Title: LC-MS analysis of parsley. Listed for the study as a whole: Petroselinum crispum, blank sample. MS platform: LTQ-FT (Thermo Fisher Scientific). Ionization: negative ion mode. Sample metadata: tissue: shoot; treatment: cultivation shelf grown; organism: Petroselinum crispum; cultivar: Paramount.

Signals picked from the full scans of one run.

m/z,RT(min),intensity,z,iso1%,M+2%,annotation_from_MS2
351.0565,17.91,6.0e4,-,-,-,
175.0246,17.91,4.5e4,-,-,-,
347.0018,17.91,3.1e4,-,-,-,
389.0117,17.91,1.4e4,-,-,-,
367.0875,17.91,7.5e3,-,-,-,
258.9856,17.91,6.7e3,-,-,-,
367.0503,17.91,6.2e3,-,-,-,
309.0828,18.22,6.3e3,-,-,-,
471.0739,18.83,1.0e4,-,-,-,
729.2300,18.83,6.1e3,-,-,-,
219.0510,18.83,5.2e3,-,-,-,
387.1138,19.13,1.4e5,1,16,3,
549.1658,19.44,3.7e4,-,-,-,
643.1703,19.44,1.9e4,-,-,-,
341.1082,19.74,2.9e4,1,12,-,
281.0881,20.05,1.3e4,-,-,-,
311.0980,20.05,1.1e4,-,-,-,
295.1030,20.31,9.4e4,-,-,-,
283.1030,20.61,1.1e5,-,-,-,
661.1820,20.91,1.0e5,1,27,-,
253.0926,21.19,3.5e6,1,9,2,
383.1188,21.19,5.3e5,-,-,-,
313.1133,21.19,6.1e4,-,-,-,
243.0638,21.19,4.5e4,-,-,-,
843.1033,21.19,3.2e4,-,-,-,
962.2573,21.19,3.1e4,-,-,-,
267.0721,21.19,2.9e4,-,-,-,
612.6504,21.19,2.8e4,-,-,-,
562.9551,21.19,2.6e4,-,-,-,
563.8388,21.19,1.9e4,-,-,-,
967.4293,21.19,1.8e4,-,-,-,
251.0777,21.19,1.6e4,-,-,-,
547.1871,21.19,1.4e4,-,-,-,
399.1519,21.19,1.2e4,-,-,-,
385.1345,21.41,2.9e6,1,15,-,C14H25O12-
339.1292,21.41,6.3e5,1,15,2,C13H23O10-
402.1246,21.41,1.0e5,1,15,-,
375.1061,21.41,5.8e4,-,-,-,
531.1922,21.41,3.1e4,-,-,-,
437.1020,21.41,2.3e4,-,-,-,
377.1029,21.41,1.8e4,-,-,-,
207.0871,21.41,1.7e4,-,-,-,
967.4487,21.41,1.1e4,-,-,-,
253.0727,21.41,9.6e3,-,-,-,
518.8446,21.41,8.2e3,-,-,-,
519.2177,21.41,7.0e3,-,-,-,
337.0527,21.41,6.2e3,-,-,-,
473.1512,21.67,2.4e5,1,18,-,
469.0956,21.67,8.5e4,1,17,10,
471.1712,21.67,7.7e4,-,-,-,
727.2267,21.67,6.7e4,-,-,-,
725.2716,21.67,5.7e4,-,-,-,
429.1241,21.67,4.6e4,1,19,-,
424.1448,21.67,1.6e4,-,-,-,
429.1626,21.67,1.2e4,-,-,-,
485.0595,21.67,1.0e4,-,-,-,
385.0910,21.67,8.0e3,-,-,-,
385.1829,21.67,6.4e3,-,-,-,
519.1384,21.97,4.7e4,-,-,-,
427.1459,21.97,1.6e4,-,-,-,
433.0969,21.97,1.5e4,-,-,-,
453.1214,21.97,1.1e4,-,-,-,
443.1393,21.97,9.7e3,-,-,-,
484.0485,21.97,6.3e3,-,-,-,
677.0249,21.97,5.9e3,-,-,-,
526.1769,22.22,8.1e4,-,-,-,
475.1327,22.22,1.2e4,-,-,-,
147.0299,22.22,9.7e3,-,-,-,
223.0455,22.22,5.8e3,-,-,-,
306.0767,22.49,5.8e3,-,-,-,
457.1554,22.79,5.0e5,1,18,-,
459.1386,22.79,3.5e4,-,-,-,
297.1188,23.08,2.1e5,-,-,-,C11H21O9-
311.0982,23.38,1.3e4,-,-,-,
415.1452,23.69,1.0e6,1,17,4,
487.1659,23.69,5.5e5,1,20,-,
517.1771,23.69,2.4e5,-,-,-,
369.1398,23.69,1.9e5,-,-,-,
485.1505,23.99,4.7e4,-,-,-,
645.1871,24.60,3.1e4,-,-,-,
385.1344,24.90,8.8e6,1,15,-,C14H25O12-
339.1291,24.90,2.2e6,1,13,-,C13H23O10-
455.1399,24.90,9.6e5,-,-,-,
473.1528,24.90,3.3e5,-,-,-,
536.1121,24.90,2.2e5,-,-,-,
402.1249,24.90,2.2e5,-,-,-,
661.1825,24.90,2.1e5,-,-,-,
962.2601,24.90,5.0e4,-,-,-,
561.1970,24.90,5.0e4,-,-,-,
614.7439,24.90,5.0e4,-,-,-,
605.2267,24.90,4.9e4,-,-,-,
750.2118,24.90,4.8e4,-,-,-,
1127.6661,24.90,4.7e4,-,-,-,
563.8370,24.90,3.6e4,-,-,-,
427.1447,24.90,3.6e4,-,-,-,
443.1415,24.90,1.6e4,-,-,-,
161.0458,24.90,8.3e3,-,-,-,
635.2400,25.20,1.6e5,-,-,-,
547.1874,25.20,4.7e4,-,-,-,
429.1245,25.20,3.5e4,-,-,-,
397.1346,25.46,5.8e5,1,15,-,C15H25O12-
693.2443,25.46,1.4e5,-,-,-,
531.1565,25.46,6.0e4,-,-,-,
237.0615,25.46,5.7e3,-,-,-,
297.1185,25.77,1.4e5,-,-,-,
405.1389,25.77,3.0e4,-,-,-,
295.1031,26.07,5.8e5,1,13,-,C11H19O9-
536.1123,26.07,3.4e5,1,23,-,
591.2134,26.07,1.5e5,1,25,-,
329.0871,26.07,2.2e4,-,-,-,
379.0639,26.07,1.4e4,-,-,-,
475.1644,26.07,9.2e3,-,-,-,
477.1850,26.07,7.9e3,-,-,-,
325.1139,26.31,3.3e4,-,-,-,
391.1602,26.31,2.8e4,-,-,-,
341.0935,26.31,1.6e4,-,-,-,
425.1665,26.31,1.5e4,-,-,-,
267.1082,26.61,1.8e6,1,11,1,
409.1712,26.61,2.1e5,1,19,-,C17H29O11-
311.1343,26.61,1.1e5,-,-,-,
309.1192,26.61,1.1e5,1,11,-,
279.1085,26.61,4.1e4,-,-,-,
323.0978,26.61,1.2e4,-,-,-,
441.1610,26.91,1.1e5,-,-,-,
421.1345,26.91,8.5e4,1,19,-,C17H25O12-
327.1292,26.91,7.1e4,-,-,-,
517.1783,26.91,2.1e4,-,-,-,
381.1406,26.91,9.6e3,-,-,-,
455.1401,27.22,7.6e5,1,20,-,
429.1610,27.22,2.0e5,1,16,-,
411.1507,27.22,1.6e5,-,-,-,C16H27O12-
457.1554,27.22,6.9e4,-,-,-,
383.1558,27.22,3.6e4,-,-,-,
297.1189,27.50,1.2e5,-,-,-,
407.1553,27.50,8.8e4,-,-,-,
539.1979,27.50,5.2e4,-,-,-,
369.1401,27.50,4.5e4,-,-,-,
647.2394,27.76,1.4e6,1,29,-,
423.0599,27.76,2.8e5,-,-,-,C15H19O12S-
553.1756,27.76,4.1e4,-,-,-,
517.7209,27.76,3.8e4,-,-,-,
612.6499,27.76,3.5e4,-,-,-,
562.9567,27.76,3.0e4,-,-,-,
677.0224,27.76,2.8e4,-,-,-,
747.0999,27.76,2.7e4,-,-,-,
750.2149,27.76,2.6e4,-,-,-,
443.1762,27.76,2.6e4,-,-,-,
399.1502,28.06,1.1e7,1,17,4,
353.1450,28.06,2.4e6,1,15,-,C14H25O10-
471.1715,28.06,1.0e6,1,20,5,
416.1404,28.06,3.8e5,-,-,-,
487.1665,28.06,3.6e5,1,22,-,
519.2151,28.06,4.6e4,-,-,-,
561.1991,28.06,3.5e4,-,-,-,
516.9762,28.06,2.5e4,-,-,-,
563.8381,28.06,2.0e4,-,-,-,
610.5689,28.06,1.9e4,-,-,-,
747.0877,28.06,1.7e4,-,-,-,
347.0983,28.36,9.8e4,-,-,-,
587.1822,28.66,1.4e7,-,-,-,
293.0878,28.66,8.2e5,-,-,-,
249.0981,28.66,7.9e5,-,-,-,
295.1033,28.66,2.4e5,-,-,-,
339.0933,28.66,1.9e5,-,-,-,
635.2025,28.66,3.8e4,-,-,-,
515.1979,28.66,1.5e4,-,-,-,
361.1140,28.99,1.5e5,-,-,-,
405.1400,28.99,1.4e5,-,-,-,
341.1453,28.99,3.8e4,-,-,-,
501.1830,28.99,3.4e4,-,-,-,
455.1758,28.99,3.2e4,-,-,-,
381.1768,28.99,2.5e4,-,-,-,
657.2605,29.29,2.8e5,-,-,-,
351.1295,29.29,1.2e5,-,-,-,
379.1605,29.29,3.3e4,-,-,-,
449.1669,29.29,2.4e4,-,-,-,
409.1711,29.59,1.5e6,1,19,-,C17H29O11-
309.1189,29.59,2.6e5,-,-,-,C12H21O9-
497.1868,29.59,8.6e4,-,-,-,
363.1658,29.59,7.8e4,-,-,-,
426.1613,29.59,5.8e4,-,-,-,
495.2057,29.59,1.8e4,-,-,-,
541.2132,29.89,1.5e5,-,-,-,
279.1083,29.89,1.3e5,-,-,-,C11H19O8-
727.1916,29.89,1.2e5,-,-,-,
325.1500,29.89,3.4e4,-,-,-,
323.1346,29.89,3.2e4,-,-,-,
377.1446,29.89,3.1e4,-,-,-,
337.1137,29.89,1.9e4,-,-,-,
453.1593,29.89,1.2e4,-,-,-,
431.1190,30.18,4.4e5,1,20,-,C18H23O12-
533.1511,30.18,6.9e4,-,-,-,
501.2177,30.18,3.7e4,-,-,-,
293.1240,30.18,1.9e4,-,-,-,
395.1920,30.46,9.1e4,-,-,-,
345.1190,30.46,2.5e4,-,-,-,
411.1505,30.70,3.2e6,1,19,-,C16H27O12-
457.1918,30.70,1.9e5,-,-,-,
527.1401,30.70,1.2e5,-,-,-,
481.1350,30.70,5.5e4,-,-,-,
519.2153,30.70,2.6e4,-,-,-,
959.6889,30.70,1.7e4,-,-,-,
750.2106,30.70,1.5e4,-,-,-,
161.0457,30.70,6.3e3,-,-,-,
499.2009,31.00,1.9e4,-,-,-,
375.1295,31.00,1.4e4,-,-,-,
226.0642,31.00,6.1e3,-,-,-,
393.1398,31.00,5.4e3,-,-,-,
483.1355,31.30,1.6e5,-,-,-,
461.1297,31.30,8.6e4,-,-,-,C19H25O13-
469.1562,31.30,4.0e4,-,-,-,
389.1445,31.30,2.6e4,-,-,-,
391.1236,31.30,2.0e4,-,-,-,
523.2025,31.60,8.1e4,1,23,-,
391.1604,31.91,1.6e6,1,18,-,C17H27O10-
451.1820,31.91,6.1e4,-,-,-,
365.1452,31.91,2.5e4,-,-,-,
335.1352,31.91,1.2e4,-,-,-,
359.0979,32.21,1.0e5,-,-,-,C15H19O10-
479.1777,32.21,7.1e4,1,23,-,
569.2088,32.21,4.8e4,-,-,-,
395.1563,32.21,1.4e4,-,-,-,
423.1505,32.51,3.6e5,1,19,-,C17H27O12-
393.1767,32.51,1.3e5,1,18,-,
501.1241,32.51,1.2e5,-,-,-,C21H25O14-
411.1880,32.51,3.1e4,-,-,-,
263.1136,32.81,6.4e5,-,-,-,
307.1034,32.81,6.3e5,-,-,-,
309.1191,32.81,2.3e5,-,-,-,
784.1489,32.81,2.2e5,-,-,-,
525.2183,32.81,1.5e5,1,20,-,
653.2675,32.81,8.0e4,-,-,-,
964.8381,32.81,2.0e4,-,-,-,
431.1556,33.14,3.3e5,-,-,-,
369.1768,33.14,4.1e4,-,-,-,
407.1556,33.14,4.1e4,-,-,-,
339.1290,33.14,2.9e4,-,-,-,
497.1880,33.14,2.5e4,-,-,-,
519.1397,33.14,9.7e3,-,-,-,
207.0332,33.41,5.6e4,-,-,-,
395.1929,33.41,2.9e4,-,-,-,
337.1142,33.41,2.8e4,-,-,-,
513.2180,33.41,2.7e4,-,-,-,
625.2728,33.41,2.4e4,-,-,-,
293.1237,33.41,2.3e4,-,-,-,
421.1715,33.41,2.0e4,-,-,-,
161.0453,33.41,7.8e3,-,-,-,
449.1660,33.71,7.2e5,1,22,-,
527.2343,33.71,6.3e5,1,25,-,C22H39O14-
405.1762,33.71,1.4e5,-,-,-,
451.1827,33.71,6.5e4,-,-,-,
445.1346,33.92,2.4e6,-,-,-,C19H25O12-
614.1755,33.92,4.0e4,-,-,-,
483.0730,33.92,1.5e4,-,-,-,
413.1661,34.15,5.5e6,1,18,-,
813.3016,34.15,4.9e6,1,39,-,
367.1607,34.15,1.2e6,-,-,-,C15H27O10-
481.1927,34.15,1.9e5,-,-,-,
519.1345,34.15,8.6e4,-,-,-,
769.2762,34.15,6.4e4,-,-,-,
562.0756,34.15,3.8e4,-,-,-,
748.6491,34.15,2.9e4,-,-,-,
518.8419,34.15,1.3e4,-,-,-,
393.1765,34.43,2.4e5,-,-,-,C17H29O10-
285.0615,34.43,8.2e4,-,-,-,
871.3400,34.43,4.9e4,-,-,-,
299.0770,34.70,9.5e5,-,-,-,
377.1449,34.70,2.5e4,-,-,-,
417.1034,34.88,2.1e6,-,-,-,C17H21O12-
323.1345,34.88,1.1e6,-,-,-,
471.2079,34.88,1.1e5,-,-,-,
541.2130,34.88,2.3e4,-,-,-,
433.1353,35.18,2.5e5,-,-,-,
387.1302,35.18,4.6e4,-,-,-,
425.1660,35.46,1.3e6,1,18,-,C17H29O12-
293.1240,35.46,3.2e5,-,-,-,C12H21O8-
379.1607,35.46,2.9e5,-,-,-,
529.2491,35.71,2.1e5,-,-,-,
523.2030,35.71,1.3e5,-,-,-,
487.1460,35.71,2.1e4,-,-,-,
483.2079,35.97,2.5e6,1,23,5,C20H35O13-
325.0928,35.97,1.3e6,-,-,-,
371.0980,35.97,1.2e6,-,-,-,C16H19O10-
457.1348,35.97,4.9e5,-,-,-,
505.1909,35.97,2.7e5,1,26,-,
614.1593,35.97,2.9e4,-,-,-,
967.4230,36.18,5.0e5,-,-,-,
387.1291,36.18,1.1e5,-,-,-,
843.0996,36.18,4.3e4,-,-,-,
675.7601,36.18,2.1e4,-,-,-,
361.1503,36.48,4.7e4,-,-,-,
565.1786,36.48,2.9e4,-,-,-,
421.1769,36.48,8.9e3,-,-,-,
431.1555,36.74,2.7e5,-,-,-,
563.1606,36.74,1.2e5,-,-,-,
351.1656,36.74,6.9e4,-,-,-,
387.1664,36.74,5.3e4,-,-,-,
507.2074,36.96,1.4e6,1,23,-,
461.2022,36.96,1.6e5,-,-,-,
524.2005,36.96,5.1e4,-,-,-,
447.1501,37.22,7.0e6,1,20,-,
401.1450,37.22,1.6e6,-,-,-,
843.1076,37.22,6.7e4,-,-,-,
517.7199,37.22,5.1e4,-,-,-,
750.2153,37.22,3.8e4,-,-,-,
563.8367,37.22,3.1e4,-,-,-,
560.3267,37.22,3.1e4,-,-,-,
561.2012,37.22,3.0e4,-,-,-,
610.5720,37.22,2.4e4,-,-,-,
269.0872,37.22,1.4e4,-,-,-,
565.2496,37.40,4.5e5,-,-,-,
517.1579,37.40,4.1e4,-,-,-,
695.1457,37.67,3.0e6,-,-,-,C30H31O19-
563.2342,37.67,9.5e5,-,-,-,
509.2235,37.67,8.3e5,1,25,-,
325.0928,37.67,4.3e5,-,-,-,
437.1667,37.67,2.0e5,-,-,-,
393.1767,37.67,6.8e4,-,-,-,
748.6554,37.67,2.6e4,-,-,-,
375.1659,37.93,2.8e5,1,18,-,C17H27O9-
503.1771,37.93,7.5e4,-,-,-,
495.2068,37.93,5.2e4,-,-,-,
485.2233,38.20,1.8e6,1,25,-,
583.2025,38.20,1.1e6,-,-,-,C27H35O14-
681.1659,38.20,2.8e5,-,-,-,
363.1663,38.20,1.6e5,-,-,-,
529.2518,38.20,1.5e4,-,-,-,
377.1815,38.50,7.9e5,-,-,-,
433.2077,38.50,4.8e5,1,23,-,
305.1061,38.50,1.6e5,-,-,-,
479.8512,38.50,1.6e4,-,-,-,
431.1918,38.78,3.0e6,1,23,-,C20H31O10-
427.1818,38.78,1.1e6,-,-,-,
523.2022,38.78,1.0e5,1,36,-,
507.2076,38.98,1.1e6,1,25,-,
497.2236,38.98,8.4e5,1,24,15,
707.3125,38.98,2.3e5,-,-,-,
461.2026,38.98,9.8e4,1,22,-,
353.1816,38.98,9.5e4,-,-,-,
959.4371,38.98,6.5e4,-,-,-,
487.1465,38.98,5.2e4,-,-,-,
607.2564,38.98,3.8e4,-,-,-,
481.1343,38.98,1.7e4,-,-,-,
504.1785,39.28,3.4e4,-,-,-,
435.1877,39.28,2.4e4,-,-,-,
505.1918,39.54,3.3e5,1,23,-,
509.2234,39.80,1.0e6,1,25,-,
569.2081,39.80,2.5e5,1,28,-,
463.2175,39.80,1.3e5,-,-,-,
649.2324,39.80,6.0e4,-,-,-,
525.2196,39.80,4.8e4,-,-,-,
781.1470,40.34,1.4e6,-,-,-,
415.1604,40.34,1.0e5,-,-,-,
785.3435,40.64,1.5e5,1,36,-,
631.2605,40.64,8.9e4,-,-,-,
437.2027,40.64,6.1e4,-,-,-,
507.2076,40.97,1.4e6,1,24,-,
499.2392,40.97,1.0e6,1,24,-,
439.1818,40.97,9.5e5,-,-,-,C18H31O12-
461.1676,40.97,3.1e5,-,-,-,C20H29O12-
453.2338,40.97,1.6e5,-,-,-,
513.1607,40.97,8.9e4,-,-,-,
539.2335,40.97,3.2e4,-,-,-,
391.1607,41.19,6.4e5,-,-,-,
393.1774,41.19,7.4e4,-,-,-,
504.1514,41.19,5.6e4,-,-,-,
565.2495,41.19,5.1e4,-,-,-,
517.1560,41.49,2.0e5,-,-,-,
377.1816,41.49,1.6e5,-,-,-,
325.0928,41.74,7.2e6,-,-,-,
787.3016,41.74,5.9e5,-,-,-,
523.2034,41.74,4.6e5,-,-,-,
469.1341,41.74,2.1e5,-,-,-,
614.1894,41.74,4.1e4,-,-,-,
677.0265,41.74,4.1e4,-,-,-,
748.6442,41.74,3.9e4,-,-,-,
610.5690,41.74,2.9e4,-,-,-,
563.8371,41.74,2.4e4,-,-,-,
161.0453,41.74,1.0e4,-,-,-,
411.0934,42.02,4.3e5,-,-,-,
799.3017,42.02,3.1e5,1,37,-,
417.1771,42.02,1.6e5,-,-,-,
419.1928,42.02,1.2e5,-,-,-,
593.2086,42.02,5.6e4,-,-,-,
511.2393,42.32,3.4e5,1,24,-,
593.2823,42.32,1.4e5,-,-,-,
613.2135,42.32,6.8e4,-,-,-,
583.2236,42.32,5.9e4,-,-,-,
451.1820,42.32,4.8e4,-,-,-,
179.0560,42.32,2.5e4,-,-,-,
461.2033,42.61,1.4e5,-,-,-,
589.1768,42.91,1.7e6,-,-,-,
469.1350,42.91,6.7e5,-,-,-,C21H25O12-
591.1904,42.91,1.9e5,-,-,-,
859.4190,42.91,1.1e5,1,35,-,
475.2186,42.91,4.4e4,-,-,-,
405.1769,42.91,3.5e4,-,-,-,
734.2291,43.17,8.8e5,1,37,-,
688.2235,43.17,2.6e5,1,40,-,
857.4037,43.17,1.2e5,1,38,-,
